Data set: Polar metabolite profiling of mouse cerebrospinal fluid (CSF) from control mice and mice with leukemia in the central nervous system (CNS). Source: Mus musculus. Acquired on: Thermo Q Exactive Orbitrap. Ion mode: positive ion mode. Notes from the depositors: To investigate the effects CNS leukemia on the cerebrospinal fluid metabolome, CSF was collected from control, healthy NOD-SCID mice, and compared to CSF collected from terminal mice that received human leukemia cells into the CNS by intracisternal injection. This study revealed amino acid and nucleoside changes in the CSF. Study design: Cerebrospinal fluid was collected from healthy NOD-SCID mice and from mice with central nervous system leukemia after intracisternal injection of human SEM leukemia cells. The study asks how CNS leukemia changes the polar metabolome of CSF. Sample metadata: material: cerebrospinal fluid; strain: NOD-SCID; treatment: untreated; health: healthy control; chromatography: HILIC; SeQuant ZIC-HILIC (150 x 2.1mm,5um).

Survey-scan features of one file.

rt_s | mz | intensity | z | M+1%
457 | 146.081 | 4.5e6 | - | -
460 | 189.087 | 2.4e7 | 1 | 8
460 | 187.071 | 6.1e6 | - | -
460 | 245.065 | 5.8e6 | - | -
460 | 122.044 | 3.2e6 | - | -
462 | 263.076 | 1.7e7 | 1 | 10
462 | 88.076 | 4.1e6 | - | -
462 | 217.082 | 3.5e6 | - | -
464 | 171.076 | 4.2e6 | - | -
465 | 106.086 | 7.0e7 | 1 | 4
467 | 194.129 | 3.5e7 | 1 | 10
470 | 162.112 | 1.0e8 | 1 | 7
470 | 161.092 | 3.3e6 | 1 | 10
473 | 160.133 | 9.2e6 | 1 | 9
475 | 74.096 | 4.1e7 | - | -
475 | 219.097 | 1.6e7 | 1 | 8
475 | 201.087 | 7.3e6 | 1 | 7
476 | 202.071 | 3.2e6 | 1 | 9
478 | 122.077 | 3.9e6 | - | -
481 | 104.070 | 2.5e7 | - | -
481 | 434.249 | 9.9e6 | 1 | 18
481 | 238.099 | 3.5e6 | 1 | 23
484 | 263.159 | 2.7e7 | 1 | 11
484 | 191.139 | 1.4e7 | 1 | 8
486 | 104.107 | 5.4e7 | - | -
486 | 175.107 | 1.0e7 | 1 | 8
486 | 320.181 | 5.4e6 | 1 | 15
489 | 74.096 | 3.7e7 | - | -
489 | 222.097 | 6.9e6 | 1 | 10
492 | 229.081 | 3.8e6 | 1 | 10
495 | 194.102 | 6.6e6 | - | -
495 | 295.113 | 4.7e6 | - | -
497 | 104.107 | 2.4e8 | 1 | 0
499 | 249.107 | 4.8e7 | 1 | 9
499 | 120.065 | 2.4e7 | - | -
499 | 105.110 | 1.4e7 | 1 | 2
499 | 102.055 | 1.3e7 | - | -
499 | 166.107 | 1.2e7 | 1 | 6
499 | 196.144 | 7.6e6 | - | -
499 | 150.076 | 7.2e6 | 1 | 6
